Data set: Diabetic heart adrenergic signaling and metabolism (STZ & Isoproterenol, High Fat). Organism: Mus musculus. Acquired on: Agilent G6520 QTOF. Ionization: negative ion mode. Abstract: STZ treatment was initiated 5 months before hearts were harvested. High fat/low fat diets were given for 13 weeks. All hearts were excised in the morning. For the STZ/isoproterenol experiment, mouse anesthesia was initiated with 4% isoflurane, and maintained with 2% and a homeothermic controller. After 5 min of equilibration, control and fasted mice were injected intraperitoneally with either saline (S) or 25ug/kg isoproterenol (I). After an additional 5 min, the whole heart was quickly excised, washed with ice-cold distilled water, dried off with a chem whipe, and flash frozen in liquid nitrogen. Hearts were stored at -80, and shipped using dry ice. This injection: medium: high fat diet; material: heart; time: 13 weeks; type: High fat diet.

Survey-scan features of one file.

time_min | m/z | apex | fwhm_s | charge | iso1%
8.82 | 1074.080 | 1.1e3 | 30 | 1 | 53
8.82 | 1001.896 | 1.0e3 | 14 | - | -
8.84 | 1197.593 | 4.8e3 | 32 | 1 | 112
8.84 | 1124.597 | 4.6e3 | 27 | 1 | 100
8.84 | 228.152 | 1.8e3 | 11 | - | -
8.84 | 253.009 | 9.1e2 | 23 | - | -
8.84 | 999.583 | 8.9e2 | 23 | - | -
8.85 | 1199.093 | 3.4e3 | 34 | - | -
8.85 | 1135.088 | 3.3e3 | 37 | 1 | 113
8.85 | 376.021 | 3.3e3 | 38 | - | -
8.85 | 174.080 | 1.6e3 | 11 | - | -
8.89 | 1025.056 | 1.3e3 | 19 | - | -
8.89 | 1138.083 | 9.7e2 | 28 | - | -
8.89 | 754.056 | 9.6e2 | 32 | - | -
8.90 | 1136.585 | 2.3e3 | 32 | 2 | 93
8.92 | 1198.095 | 3.0e3 | 34 | - | -
8.95 | 1072.580 | 2.1e3 | 31 | 1 | 92
8.95 | 220.055 | 8.6e2 | 4 | - | -
8.97 | 900.047 | 2.1e3 | 44 | - | -
8.97 | 74.021 | 1.2e3 | 32 | - | -
8.97 | 1147.577 | 1.1e3 | 20 | 1 | 58
8.99 | 1150.072 | 9.7e2 | 38 | - | -
8.99 | 1146.576 | 9.4e2 | 18 | - | -
8.99 | 327.219 | 9.4e2 | 23 | - | -
9.00 | 398.002 | 1.6e3 | 25 | - | -
9.00 | 1047.008 | 1.1e3 | 11 | - | -
9.02 | 1022.065 | 3.8e3 | 42 | - | -
9.02 | 899.052 | 2.7e3 | 42 | - | -
9.02 | 121.024 | 1.4e3 | 13 | - | -
9.02 | 1083.581 | 1.2e3 | 29 | 1 | 78
9.02 | 867.546 | 1.2e3 | 21 | - | -
9.04 | 525.012 | 1.3e3 | 48 | - | -
9.04 | 1082.585 | 1.1e3 | 37 | - | -
9.04 | 934.009 | 8.7e2 | 19 | - | -
9.07 | 1168.059 | 4.2e3 | 15 | 1 | 35
9.09 | 797.017 | 1.1e3 | 14 | - | -
9.09 | 932.560 | 9.8e2 | 22 | - | -
9.09 | 461.192 | 9.2e2 | 9 | - | -
9.10 | 1190.042 | 2.6e3 | 11 | 1 | 40
9.10 | 524.015 | 1.6e3 | 49 | - | -
9.10 | 363.064 | 1.6e3 | 12 | - | -
9.10 | 808.995 | 1.5e3 | 22 | - | -
9.12 | 265.038 | 1.8e3 | 17 | - | -
9.12 | 99.005 | 1.1e3 | 11 | - | -
9.14 | 1087.007 | 3.8e3 | 9 | 1 | 32
9.14 | 558.973 | 2.1e3 | 16 | - | -
9.14 | 145.983 | 1.2e3 | 23 | - | -
9.15 | 206.003 | 2.6e3 | 49 | - | -
9.15 | 173.111 | 2.4e3 | 12 | - | -
9.15 | 830.975 | 1.2e3 | 13 | - | -
9.15 | 125.104 | 1.1e3 | 8 | - | -
9.15 | 211.072 | 9.5e2 | 19 | - | -
9.17 | 689.992 | 4.7e3 | 11 | 1 | 22
9.17 | 961.997 | 3.9e3 | 10 | 1 | 27
9.17 | 983.975 | 3.9e3 | 12 | 1 | 22
9.17 | 806.477 | 1.9e3 | 22 | 1 | 67
9.17 | 310.985 | 1.7e3 | 14 | - | -
9.17 | 433.963 | 1.4e3 | 12 | - | -
9.17 | 842.554 | 1.3e3 | 57 | - | -
9.17 | 457.978 | 1.1e3 | 12 | - | -
9.17 | 227.189 | 1.1e3 | 8 | - | -
9.19 | 163.993 | 4.4e3 | 19 | - | -
9.19 | 1108.992 | 2.5e3 | 9 | 1 | 35
9.19 | 580.952 | 2.0e3 | 12 | - | -
9.19 | 761.511 | 1.1e3 | 36 | - | -
9.19 | 177.030 | 9.6e2 | 16 | - | -
9.19 | 117.051 | 9.2e2 | 14 | - | -
9.19 | 568.976 | 8.9e2 | 8 | - | -
9.19 | 747.492 | 8.7e2 | 28 | - | -
9.20 | 1005.961 | 3.2e3 | 8 | 1 | 29
9.20 | 461.023 | 2.3e3 | 16 | - | -
9.20 | 832.494 | 2.2e3 | 36 | - | -
9.20 | 1130.971 | 1.7e3 | 9 | 1 | 42
9.20 | 292.975 | 1.5e3 | 12 | - | -
9.20 | 727.947 | 1.4e3 | 10 | - | -
9.20 | 312.999 | 1.0e3 | 13 | - | -
9.20 | 327.220 | 1.0e3 | 12 | - | -
9.22 | 1152.955 | 1.5e3 | 8 | - | -
9.22 | 880.019 | 1.5e3 | 10 | - | -
9.22 | 214.137 | 1.2e3 | 11 | - | -
9.22 | 376.957 | 9.8e2 | 14 | - | -
9.22 | 1104.568 | 9.7e2 | 19 | 1 | 72
9.22 | 901.073 | 9.6e2 | 12 | - | -
9.22 | 744.516 | 9.2e2 | 44 | - | -
9.24 | 733.027 | 3.4e3 | 11 | 1 | 24
9.24 | 769.932 | 2.3e3 | 9 | - | -
9.24 | 916.927 | 1.4e3 | 10 | - | -
9.24 | 918.924 | 1.0e3 | 5 | - | -
9.24 | 1063.922 | 8.5e2 | 6 | - | -
9.25 | 622.938 | 3.8e3 | 11 | - | -
9.25 | 754.082 | 2.4e3 | 11 | - | -
9.25 | 572.464 | 2.4e3 | 37 | - | -
9.25 | 624.937 | 2.3e3 | 10 | - | -
9.25 | 790.986 | 2.1e3 | 10 | - | -
9.25 | 937.981 | 1.8e3 | 17 | 1 | 51
9.25 | 771.928 | 1.4e3 | 8 | - | -
9.25 | 615.059 | 1.3e3 | 11 | - | -
9.27 | 701.950 | 1.6e3 | 13 | - | -
9.27 | 535.898 | 1.4e3 | 10 | - | -
9.27 | 814.034 | 1.3e3 | 11 | - | -
9.27 | 574.469 | 1.3e3 | 50 | - | -
9.27 | 703.947 | 1.2e3 | 13 | - | -
9.27 | 1121.972 | 8.5e2 | 8 | - | -
9.29 | 352.003 | 4.6e3 | 21 | 1 | 14
9.29 | 643.992 | 3.5e3 | 13 | 1 | 25
9.29 | 667.042 | 1.9e3 | 19 | - | -
9.29 | 850.939 | 9.9e2 | 7 | - | -
9.29 | 922.127 | 9.1e2 | 11 | - | -
9.29 | 680.903 | 8.8e2 | 8 | - | -
9.29 | 501.010 | 8.5e2 | 9 | - | -
9.30 | 482.077 | 4.6e3 | 20 | - | -
9.30 | 321.074 | 3.7e3 | 18 | - | -
9.30 | 556.954 | 1.9e3 | 17 | - | -
9.30 | 468.070 | 1.8e3 | 15 | - | -
9.30 | 286.092 | 1.7e3 | 23 | - | -
9.30 | 812.037 | 1.7e3 | 12 | - | -
9.30 | 533.902 | 1.2e3 | 13 | - | -
9.30 | 573.467 | 1.2e3 | 32 | - | -
9.30 | 848.941 | 1.0e3 | 10 | - | -
9.30 | 869.995 | 9.9e2 | 14 | - | -
9.30 | 609.083 | 8.7e2 | 9 | - | -
9.30 | 411.974 | 8.4e2 | 6 | - | -
9.32 | 775.137 | 2.2e3 | 10 | - | -
9.32 | 723.005 | 1.7e3 | 18 | - | -
9.32 | 263.014 | 1.5e3 | 6 | - | -
9.32 | 699.457 | 1.4e3 | 27 | - | -
9.32 | 223.068 | 1.2e3 | 34 | - | -
9.32 | 170.074 | 8.8e2 | 10 | - | -
9.33 | 742.517 | 4.9e3 | 53 | - | -
9.33 | 665.044 | 3.8e3 | 14 | 1 | 23
9.33 | 978.628 | 3.5e3 | 24 | - | -
9.33 | 554.956 | 2.0e3 | 20 | - | -
9.33 | 150.012 | 1.8e3 | 24 | - | -
9.33 | 354.020 | 1.7e3 | 19 | - | -
9.33 | 386.909 | 1.3e3 | 22 | - | -
9.33 | 1001.134 | 1.1e3 | 12 | - | -
9.33 | 835.091 | 1.1e3 | 19 | - | -
9.33 | 871.995 | 9.8e2 | 15 | - | -
9.33 | 144.094 | 9.4e2 | 15 | - | -
9.33 | 285.088 | 8.8e2 | 17 | - | -
9.35 | 407.962 | 3.1e3 | 21 | - | -
9.35 | 329.076 | 1.6e3 | 18 | - | -
9.35 | 489.120 | 1.6e3 | 11 | - | -
9.35 | 725.002 | 1.4e3 | 18 | - | -
9.35 | 657.558 | 1.1e3 | 79 | - | -
9.35 | 102.053 | 1.1e3 | 32 | - | -
9.35 | 893.048 | 1.1e3 | 20 | - | -
9.35 | 891.056 | 1.0e3 | 6 | - | -
9.35 | 67.027 | 9.8e2 | 23 | - | -
9.35 | 483.086 | 9.3e2 | 17 | - | -
9.35 | 110.037 | 8.6e2 | 23 | - | -
9.37 | 520.051 | 3.2e3 | 18 | - | -
9.37 | 540.035 | 2.2e3 | 22 | - | -
9.37 | 175.080 | 1.9e3 | 15 | - | -
9.37 | 796.187 | 1.9e3 | 12 | - | -
9.37 | 833.092 | 1.9e3 | 16 | - | -
9.37 | 854.147 | 1.5e3 | 13 | - | -
9.37 | 206.007 | 1.5e3 | 30 | - | -
9.37 | 364.111 | 1.4e3 | 18 | - | -
9.37 | 912.100 | 1.2e3 | 13 | - | -
9.37 | 379.031 | 1.2e3 | 19 | - | -
9.37 | 580.006 | 9.0e2 | 11 | - | -
9.37 | 476.066 | 8.6e2 | 6 | - | -
9.38 | 686.100 | 3.8e3 | 15 | 1 | 26
9.38 | 578.006 | 2.5e3 | 17 | - | -
9.38 | 743.520 | 2.4e3 | 44 | - | -
9.38 | 232.038 | 2.2e3 | 19 | - | -
9.38 | 746.059 | 1.4e3 | 9 | - | -
9.38 | 132.079 | 1.4e3 | 28 | - | -
9.38 | 364.106 | 1.2e3 | 10 | - | -
9.38 | 891.050 | 8.7e2 | 18 | - | -
9.40 | 576.010 | 3.4e3 | 18 | - | -
9.40 | 649.199 | 2.7e3 | 16 | - | -
9.40 | 409.960 | 2.3e3 | 23 | - | -
9.40 | 650.122 | 1.9e3 | 5 | - | -
9.40 | 671.177 | 1.8e3 | 15 | 1 | 37
9.40 | 504.060 | 1.7e3 | 20 | - | -
9.40 | 547.086 | 1.7e3 | 18 | - | -
9.40 | 635.964 | 1.2e3 | 18 | - | -
9.40 | 633.966 | 1.2e3 | 18 | - | -
9.40 | 309.056 | 1.1e3 | 15 | - | -
9.40 | 149.028 | 9.3e2 | 23 | - | -
9.40 | 1022.190 | 8.9e2 | 10 | - | -
9.42 | 600.478 | 3.6e3 | 46 | 1 | 37
9.42 | 597.064 | 3.1e3 | 14 | - | -
9.42 | 744.056 | 2.1e3 | 15 | - | -
9.42 | 467.916 | 1.3e3 | 19 | - | -
9.42 | 568.132 | 1.0e3 | 14 | - | -
9.42 | 914.101 | 9.0e2 | 14 | - | -
9.42 | 875.199 | 8.9e2 | 12 | - | -
9.43 | 482.146 | 3.0e3 | 17 | - | -
9.43 | 707.156 | 2.7e3 | 12 | - | -
9.43 | 979.631 | 2.4e3 | 23 | - | -
9.43 | 129.035 | 1.9e3 | 26 | - | -
9.43 | 400.085 | 1.6e3 | 15 | - | -
9.43 | 510.175 | 1.3e3 | 13 | - | -
9.43 | 650.189 | 1.3e3 | 8 | - | -
9.43 | 765.111 | 1.3e3 | 16 | - | -
9.43 | 429.103 | 1.2e3 | 10 | - | -
9.43 | 709.146 | 1.2e3 | 10 | - | -
9.43 | 804.015 | 9.1e2 | 16 | - | -
9.43 | 1066.034 | 8.9e2 | 10 | - | -
9.43 | 817.239 | 8.4e2 | 13 | - | -
9.43 | 856.143 | 8.4e2 | 8 | - | -
9.45 | 525.113 | 2.7e3 | 16 | - | -
9.45 | 599.060 | 2.3e3 | 15 | - | -
9.45 | 729.134 | 1.3e3 | 13 | - | -
9.45 | 767.103 | 1.3e3 | 12 | - | -
9.45 | 379.027 | 1.2e3 | 10 | - | -
9.45 | 183.008 | 1.2e3 | 28 | - | -
9.45 | 542.032 | 1.1e3 | 18 | - | -
9.45 | 802.013 | 9.8e2 | 11 | - | -
9.47 | 315.106 | 2.1e3 | 16 | - | -
9.47 | 488.972 | 1.6e3 | 17 | - | -
9.47 | 655.024 | 1.0e3 | 12 | - | -
9.47 | 465.920 | 1.0e3 | 26 | - | -
9.48 | 561.088 | 3.1e3 | 16 | - | -
9.48 | 263.017 | 1.5e3 | 8 | - | -
9.48 | 583.068 | 1.3e3 | 17 | - | -
9.48 | 563.088 | 1.3e3 | 9 | - | -
9.48 | 657.019 | 1.1e3 | 17 | - | -
9.48 | 309.060 | 9.8e2 | 11 | - | -
9.50 | 260.970 | 1.9e3 | 23 | - | -
9.50 | 619.044 | 1.3e3 | 10 | - | -
9.50 | 328.959 | 1.3e3 | 13 | - | -
9.50 | 621.043 | 1.0e3 | 14 | - | -
9.50 | 247.035 | 9.5e2 | 17 | - | -
9.52 | 450.998 | 2.4e3 | 16 | - | -
9.52 | 463.028 | 1.7e3 | 18 | - | -
9.52 | 358.069 | 1.3e3 | 22 | - | -
9.52 | 289.037 | 1.2e3 | 29 | - | -
9.52 | 562.015 | 1.0e3 | 25 | - | -
9.52 | 658.554 | 9.8e2 | 65 | - | -
9.52 | 253.207 | 8.7e2 | 62 | - | -
9.53 | 397.057 | 2.7e3 | 19 | 1 | 22
9.53 | 372.058 | 1.5e3 | 7 | - | -
9.53 | 262.969 | 1.5e3 | 11 | - | -
9.53 | 172.053 | 1.4e3 | 14 | - | -
9.53 | 486.972 | 1.4e3 | 17 | - | -
9.53 | 373.984 | 1.2e3 | 28 | - | -
9.53 | 332.954 | 1.1e3 | 8 | - | -
9.53 | 429.942 | 1.1e3 | 17 | - | -
9.55 | 415.021 | 3.2e3 | 14 | 1 | 15
9.55 | 371.986 | 2.5e3 | 28 | - | -
9.55 | 455.011 | 1.8e3 | 13 | - | -
9.55 | 520.989 | 1.4e3 | 13 | - | -
9.55 | 452.995 | 1.4e3 | 17 | - | -
9.55 | 472.978 | 1.4e3 | 16 | - | -
9.55 | 354.022 | 1.2e3 | 12 | - | -
9.55 | 411.971 | 1.2e3 | 30 | - | -
9.55 | 562.503 | 1.1e3 | 53 | - | -
9.55 | 284.951 | 1.0e3 | 14 | - | -
9.55 | 285.085 | 8.6e2 | 7 | - | -
9.57 | 103.035 | 4.2e3 | 16 | - | -
9.57 | 656.555 | 2.0e3 | 77 | - | -
9.57 | 832.513 | 1.1e3 | 11 | - | -
9.57 | 266.983 | 1.1e3 | 15 | - | -
9.57 | 572.283 | 9.9e2 | 15 | - | -
9.57 | 336.009 | 8.8e2 | 12 | - | -
9.58 | 965.974 | 1.6e3 | 77 | - | -
9.58 | 790.491 | 1.5e3 | 37 | 1 | 55
9.60 | 264.986 | 3.9e3 | 21 | - | -
9.60 | 570.264 | 3.1e3 | 20 | 1 | 40
9.60 | 303.221 | 1.3e3 | 52 | - | -
9.60 | 322.942 | 1.2e3 | 17 | - | -
9.60 | 294.053 | 1.2e3 | 11 | - | -
9.60 | 808.493 | 1.0e3 | 26 | - | -
9.62 | 330.956 | 4.1e3 | 23 | - | -
9.62 | 378.960 | 2.1e3 | 26 | - | -
9.62 | 469.933 | 1.1e3 | 11 | - | -
9.62 | 428.906 | 9.8e2 | 8 | - | -
9.62 | 142.016 | 9.1e2 | 14 | - | -
9.62 | 446.868 | 9.0e2 | 23 | - | -
9.62 | 599.213 | 8.5e2 | 23 | - | -
9.63 | 370.946 | 2.1e3 | 18 | - | -
9.63 | 282.951 | 1.7e3 | 22 | - | -
9.63 | 332.951 | 1.3e3 | 9 | - | -
9.63 | 943.485 | 1.2e3 | 10 | - | -
9.65 | 436.918 | 1.6e3 | 22 | - | -
9.65 | 592.249 | 9.0e2 | 19 | - | -
9.67 | 312.989 | 3.0e3 | 23 | - | -
9.67 | 418.951 | 1.2e3 | 18 | - | -
9.67 | 390.910 | 1.0e3 | 25 | - | -
9.67 | 459.982 | 1.0e3 | 23 | - | -
9.67 | 204.906 | 1.0e3 | 18 | - | -
9.68 | 590.232 | 4.4e3 | 18 | 1 | 39
9.68 | 204.962 | 2.0e3 | 32 | - | -
9.68 | 405.142 | 1.9e3 | 60 | 1 | 44
9.68 | 156.947 | 1.3e3 | 19 | - | -
9.68 | 476.910 | 9.6e2 | 25 | - | -
9.70 | 388.911 | 1.9e3 | 28 | - | -
9.70 | 648.188 | 1.5e3 | 13 | - | -
9.70 | 393.884 | 1.4e3 | 18 | - | -
9.70 | 327.221 | 1.4e3 | 75 | - | -
9.70 | 222.921 | 1.2e3 | 15 | - | -
9.70 | 248.965 | 9.6e2 | 6 | - | -
9.70 | 866.557 | 9.5e2 | 30 | - | -
9.72 | 327.911 | 1.8e3 | 26 | - | -
9.72 | 272.077 | 1.8e3 | 18 | - | -
9.72 | 138.050 | 1.3e3 | 13 | - | -
9.72 | 229.962 | 1.2e3 | 29 | - | -
9.72 | 626.202 | 9.9e2 | 20 | - | -
9.73 | 306.842 | 1.4e3 | 31 | - | -
9.73 | 400.855 | 1.4e3 | 21 | - | -
9.73 | 635.189 | 1.2e3 | 81 | - | -
9.73 | 612.213 | 1.1e3 | 18 | - | -
9.73 | 484.923 | 8.5e2 | 18 | - | -
9.75 | 176.976 | 2.9e3 | 39 | - | -
9.75 | 335.925 | 1.7e3 | 22 | - | -
9.75 | 709.921 | 1.5e3 | 224 | - | -
9.75 | 410.811 | 9.7e2 | 8 | - | -
9.75 | 332.956 | 9.0e2 | 13 | - | -
9.77 | 287.920 | 2.5e3 | 27 | - | -
9.77 | 352.851 | 2.0e3 | 24 | - | -
9.77 | 180.999 | 1.8e3 | 47 | - | -
9.77 | 304.845 | 1.8e3 | 8 | - | -
9.77 | 429.112 | 1.3e3 | 23 | - | -
9.77 | 494.875 | 1.0e3 | 22 | - | -
9.77 | 273.077 | 8.5e2 | 13 | - | -
9.78 | 125.003 | 2.9e3 | 19 | - | -
9.78 | 162.953 | 2.1e3 | 26 | - | -
9.78 | 248.885 | 1.9e3 | 27 | - | -
9.78 | 269.955 | 1.7e3 | 24 | - | -
9.78 | 329.913 | 1.7e3 | 11 | - | -
9.78 | 375.917 | 1.1e3 | 20 | - | -
9.78 | 481.223 | 1.1e3 | 9 | - | -
9.78 | 271.089 | 1.0e3 | 10 | - | -
9.78 | 410.807 | 9.9e2 | 27 | - | -
9.78 | 829.478 | 9.3e2 | 22 | - | -
9.78 | 819.540 | 9.0e2 | 46 | - | -
9.80 | 387.873 | 1.1e3 | 27 | - | -
9.80 | 458.812 | 1.0e3 | 25 | - | -
9.80 | 832.527 | 8.8e2 | 16 | - | -
9.80 | 385.867 | 8.4e2 | 32 | - | -
9.82 | 228.922 | 4.3e3 | 26 | - | -
9.82 | 183.958 | 3.1e3 | 7 | - | -
9.82 | 334.885 | 1.6e3 | 19 | - | -
9.82 | 288.880 | 9.3e2 | 22 | - | -
9.82 | 377.925 | 9.3e2 | 13 | - | -
9.82 | 867.557 | 8.6e2 | 15 | - | -
9.83 | 294.893 | 2.8e3 | 25 | - | -
9.83 | 198.955 | 1.6e3 | 42 | - | -
9.83 | 182.916 | 1.2e3 | 33 | - | -
9.83 | 991.929 | 8.8e2 | 37 | - | -
9.83 | 138.937 | 8.6e2 | 32 | - | -
9.85 | 546.265 | 2.7e3 | 20 | 1 | 30
9.85 | 246.969 | 2.0e3 | 40 | - | -
9.85 | 289.925 | 2.0e3 | 20 | - | -
9.85 | 82.024 | 1.6e3 | 17 | - | -
9.85 | 344.838 | 1.2e3 | 29 | - | -
9.87 | 207.055 | 3.4e3 | 6 | - | -
9.87 | 286.880 | 2.5e3 | 29 | - | -
9.87 | 544.250 | 2.4e3 | 22 | - | -
9.87 | 74.021 | 2.3e3 | 25 | - | -
9.87 | 231.972 | 2.3e3 | 18 | - | -
9.87 | 329.920 | 1.3e3 | 24 | - | -
9.87 | 395.887 | 1.3e3 | 20 | - | -
9.87 | 154.939 | 1.0e3 | 41 | - | -
9.87 | 770.489 | 1.0e3 | 62 | - | -
9.87 | 281.075 | 9.7e2 | 10 | - | -
9.87 | 298.974 | 8.8e2 | 16 | - | -
9.87 | 418.958 | 8.6e2 | 16 | - | -
9.88 | 164.971 | 1.9e3 | 29 | - | -
9.88 | 251.022 | 1.9e3 | 17 | - | -
9.88 | 156.949 | 1.2e3 | 19 | - | -
9.88 | 337.934 | 1.1e3 | 12 | - | -
9.88 | 764.492 | 1.0e3 | 106 | - | -
9.88 | 437.252 | 9.4e2 | 8 | - | -
9.88 | 261.123 | 8.7e2 | 26 | - | -
9.90 | 208.012 | 2.4e3 | 21 | - | -
9.90 | 231.051 | 2.2e3 | 15 | - | -
9.90 | 304.846 | 1.9e3 | 23 | - | -
9.90 | 270.935 | 1.3e3 | 17 | - | -
9.90 | 284.256 | 1.2e3 | 18 | - | -
9.90 | 453.845 | 9.6e2 | 23 | - | -
9.90 | 247.029 | 9.5e2 | 8 | - | -
9.90 | 268.920 | 8.8e2 | 15 | - | -
9.92 | 193.016 | 1.5e3 | 10 | - | -
9.92 | 522.264 | 1.1e3 | 19 | - | -
9.93 | 180.919 | 3.0e3 | 34 | - | -
9.93 | 258.058 | 1.6e3 | 14 | - | -
9.93 | 345.878 | 1.2e3 | 31 | - | -
9.95 | 166.002 | 2.2e3 | 20 | - | -
9.95 | 186.030 | 1.7e3 | 23 | - | -
9.95 | 281.998 | 1.2e3 | 18 | - | -
9.95 | 222.921 | 9.7e2 | 10 | - | -
9.96 | 278.032 | 1.4e3 | 20 | - | -
9.96 | 316.940 | 1.1e3 | 19 | - | -
9.96 | 957.560 | 1.0e3 | 9 | - | -
9.96 | 235.992 | 1.0e3 | 9 | - | -
9.96 | 222.925 | 9.4e2 | 16 | - | -
9.96 | 808.489 | 8.5e2 | 36 | - | -
9.98 | 240.872 | 1.7e3 | 29 | - | -
9.98 | 301.048 | 1.4e3 | 24 | - | -
9.98 | 223.960 | 1.2e3 | 14 | - | -
9.98 | 285.081 | 1.1e3 | 14 | - | -
10.00 | 161.986 | 3.7e3 | 20 | - | -
10.00 | 258.982 | 2.0e3 | 17 | - | -
10.00 | 193.013 | 1.7e3 | 6 | - | -
10.00 | 216.027 | 1.3e3 | 7 | - | -
